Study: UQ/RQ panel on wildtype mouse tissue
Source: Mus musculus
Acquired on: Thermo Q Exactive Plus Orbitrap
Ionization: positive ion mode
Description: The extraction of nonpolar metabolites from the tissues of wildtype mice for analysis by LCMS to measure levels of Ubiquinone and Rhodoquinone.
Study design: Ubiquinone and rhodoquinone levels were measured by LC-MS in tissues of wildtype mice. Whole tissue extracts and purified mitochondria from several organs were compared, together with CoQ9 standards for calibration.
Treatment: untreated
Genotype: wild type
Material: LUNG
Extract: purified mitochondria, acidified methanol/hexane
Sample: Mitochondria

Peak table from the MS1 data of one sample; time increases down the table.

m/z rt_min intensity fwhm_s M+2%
787.624 5.67 1.8e4 17 -
674.647 5.67 1.7e4 14 -
839.661 5.68 3.8e4 6 -
881.752 5.68 3.4e4 4 -
860.738 5.68 2.8e4 12 -
883.761 5.68 2.3e4 4 -
731.495 5.68 2.3e4 11 -
785.605 5.68 2.1e4 4 -
809.732 5.68 1.7e4 6 -
649.441 5.68 1.6e4 12 -
831.748 5.68 1.6e4 8 -
707.478 5.68 1.5e4 12 -
834.721 5.69 5.7e4 7 -
913.730 5.69 5.6e4 26 -
840.760 5.69 4.2e4 6 -
661.500 5.69 2.2e4 33 -
654.677 5.69 1.8e4 7 -
806.773 5.69 1.8e4 9 -
759.580 5.69 1.5e4 10 -
646.656 5.70 5.3e4 7 -
601.516 5.70 3.8e4 12 -
940.783 5.70 2.7e4 15 -
906.769 5.70 2.6e4 6 -
753.507 5.70 2.3e4 4 -
748.546 5.70 2.1e4 9 -
605.524 5.70 1.8e4 7 -
733.705 5.70 1.4e4 15 -
808.723 5.71 3.3e4 7 -
727.463 5.71 2.2e4 42 -
776.744 5.71 2.0e4 25 -
814.640 5.71 1.8e4 11 -
778.743 5.71 1.7e4 5 -
607.389 5.71 1.6e4 7 -
730.424 5.72 3.5e4 65 -
857.772 5.72 3.4e4 8 -
841.760 5.72 2.5e4 6 -
606.538 5.72 2.3e4 4 -
856.731 5.72 1.9e4 10 -
875.692 5.72 1.9e4 3 -
943.815 5.72 1.6e4 3 -
929.711 5.72 1.5e4 5 -
792.596 5.73 3.9e4 20 -
660.492 5.73 2.6e4 45 -
673.523 5.73 1.9e4 49 -
744.575 5.73 1.9e4 11 -
791.562 5.73 1.8e4 3 -
751.505 5.73 1.7e4 5 -
695.444 5.75 3.1e4 6 -
732.544 5.75 3.0e4 7 -
939.741 5.75 3.0e4 7 -
694.700 5.75 2.2e4 8 -
881.773 5.75 2.0e4 7 -
985.697 5.75 2.0e4 7 -
690.523 5.75 1.9e4 42 -
974.838 5.75 1.4e4 6 -
679.467 5.76 4.4e4 6 -
863.784 5.76 4.2e4 9 -
942.699 5.76 4.0e4 4 -
980.736 5.76 3.8e4 5 -
760.578 5.76 3.0e4 43 -
723.507 5.76 2.9e4 6 -
863.633 5.76 2.7e4 7 -
700.545 5.76 1.7e4 4 -
975.769 5.76 1.6e4 4 -
782.698 5.76 1.6e4 7 -
763.554 5.76 1.4e4 24 -
822.778 5.76 1.4e4 6 -
756.688 5.76 1.4e4 9 -
675.665 5.77 4.2e4 7 18
615.487 5.77 2.8e4 9 -
623.386 5.77 2.6e4 6 -
721.732 5.77 2.0e4 4 -
972.810 5.78 4.1e4 15 -
879.593 5.78 1.9e4 6 -
994.748 5.78 1.5e4 4 -
697.649 5.79 5.8e4 8 -
616.466 5.79 3.5e4 302 -
617.500 5.79 1.9e4 5 -
838.767 5.80 3.2e4 12 -
748.556 5.80 2.5e4 5 -
660.496 5.80 2.4e4 4 -
792.754 5.80 1.9e4 12 -
794.607 5.80 1.9e4 8 -
751.528 5.80 1.7e4 3 -
743.704 5.80 1.6e4 4 -
601.458 5.80 1.4e4 5 -
720.729 5.81 3.4e4 10 -
700.551 5.81 2.5e4 6 -
748.743 5.81 1.6e4 7 -
723.509 5.82 3.3e4 71 -
883.785 5.82 3.3e4 6 -
882.771 5.82 3.0e4 10 -
788.608 5.82 2.6e4 11 -
744.584 5.82 2.2e4 16 -
908.799 5.82 2.1e4 7 -
659.510 5.82 1.9e4 50 -
733.548 5.82 1.8e4 62 -
854.586 5.82 1.7e4 46 -
755.684 5.82 1.6e4 9 -
601.517 5.82 1.6e4 5 -
